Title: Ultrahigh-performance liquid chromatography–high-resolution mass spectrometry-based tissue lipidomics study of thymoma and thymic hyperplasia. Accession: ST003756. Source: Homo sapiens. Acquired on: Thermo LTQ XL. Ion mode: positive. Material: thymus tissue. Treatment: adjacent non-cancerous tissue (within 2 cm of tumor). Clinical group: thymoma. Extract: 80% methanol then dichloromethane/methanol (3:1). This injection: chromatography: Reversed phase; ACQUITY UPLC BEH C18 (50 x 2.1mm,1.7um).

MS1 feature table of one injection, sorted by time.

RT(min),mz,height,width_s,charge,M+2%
10.94,159.149,3.2e3,76,-,-
10.96,800.613,8.1e3,17,1,-
10.98,752.555,7.3e3,18,1,-
11.00,150.112,6.9e3,125,-,-
11.00,198.649,3.2e3,8,-,-
11.01,838.630,6.4e4,16,1,10
11.03,596.612,5.7e3,15,-,-
11.05,622.612,6.9e4,14,1,6
11.05,196.154,5.9e3,46,-,-
11.05,116.081,2.9e3,17,-,-
11.07,550.554,5.8e4,15,1,4
11.07,171.185,2.8e3,49,-,-
11.09,113.107,7.2e4,12,-,-
11.09,111.091,5.0e4,94,1,-
11.09,125.107,2.4e4,307,-,-
11.09,139.122,2.2e4,151,-,-
11.09,595.612,1.8e4,15,-,-
11.13,545.458,3.0e3,144,-,-
11.23,663.475,4.2e3,17,-,-
11.25,760.583,3.6e4,17,1,8
11.25,738.601,3.2e3,11,1,-
11.26,615.493,9.7e3,16,1,-
11.26,196.760,3.8e3,9,-,-
11.26,832.236,3.2e3,54,-,-
11.28,478.290,4.7e3,17,-,-
11.28,631.468,4.4e3,15,1,-
11.32,638.591,3.0e3,15,-,-
11.34,196.767,5.0e3,17,-,-
11.38,688.605,6.1e3,22,-,-
11.38,174.127,3.3e3,35,-,-
11.40,158.117,3.5e3,9,-,-
11.40,636.529,3.0e3,11,-,-
11.40,664.560,2.9e3,16,-,-
11.42,641.508,1.1e4,14,1,-
11.42,196.769,5.4e3,6,-,-
11.42,660.574,4.1e3,15,1,-
11.44,657.482,4.5e3,16,1,-
11.44,156.149,3.9e3,34,-,-
11.44,198.651,3.3e3,8,-,-
11.44,689.490,2.9e3,21,1,-
11.46,284.206,2.8e3,47,-,-
11.48,754.572,8.1e3,16,-,-
11.48,704.555,3.7e3,9,-,-
11.48,692.615,3.1e3,16,-,-
11.51,664.567,3.1e3,16,-,-
11.53,755.574,4.6e3,14,1,-
11.53,689.609,3.0e3,21,-,-
11.55,728.556,5.5e3,22,-,-
11.55,196.764,5.0e3,7,-,-
11.55,780.586,3.7e3,20,1,-
11.61,356.351,4.1e3,61,-,-
11.61,762.557,3.9e3,7,1,-
11.63,762.652,3.1e3,16,-,-
11.65,762.635,7.4e3,17,1,-
11.66,784.579,4.1e3,18,-,-
11.66,729.559,3.0e3,15,-,-
11.68,566.548,2.2e4,17,1,-
11.68,195.122,1.4e4,240,-,-
11.70,611.606,7.1e3,16,1,-
11.72,762.624,5.2e3,22,1,-
11.74,765.607,1.0e4,18,-,-
11.76,762.570,5.3e3,18,-,-
11.76,663.572,3.5e3,14,-,-
11.78,784.584,3.6e3,10,-,-
11.78,864.641,3.0e3,12,-,-
11.79,829.597,5.3e3,20,1,-
11.79,682.360,3.1e3,24,-,-
11.79,794.609,3.0e3,26,-,-
11.79,781.616,2.7e3,21,-,-
11.81,796.582,4.3e4,15,1,11
11.81,789.644,6.1e3,12,1,-
11.81,759.662,5.2e3,12,-,-
11.81,198.656,4.0e3,31,-,-
11.81,759.598,3.1e3,17,1,-
11.83,788.653,1.0e4,14,1,-
11.83,788.575,9.3e3,7,1,-
11.83,788.686,5.2e3,23,1,-
11.83,788.546,5.2e3,21,1,-
11.83,218.060,2.9e3,36,-,-
11.85,810.595,8.1e3,19,1,-
11.87,196.761,6.1e3,12,-,-
11.87,904.582,5.1e3,19,-,-
11.87,197.156,3.2e3,23,-,-
11.88,686.205,3.0e3,4,-,-
11.90,788.584,1.2e4,22,-,-
11.92,838.627,5.0e3,24,1,-
11.92,905.585,3.0e3,18,-,-
11.94,789.576,4.8e3,20,-,-
11.94,628.548,3.5e3,30,-,-
11.94,788.551,3.3e3,13,-,-
11.94,811.607,3.3e3,21,-,-
11.94,881.628,2.9e3,27,-,-
11.96,592.564,4.3e3,18,1,-
11.96,788.723,2.8e3,11,-,-
11.98,788.679,5.8e3,23,1,-
11.98,304.299,4.7e3,79,-,-
11.98,198.654,4.2e3,29,-,-
11.99,196.758,5.5e3,9,-,-
11.99,599.577,3.0e3,13,-,-
12.05,788.585,5.7e3,9,-,-
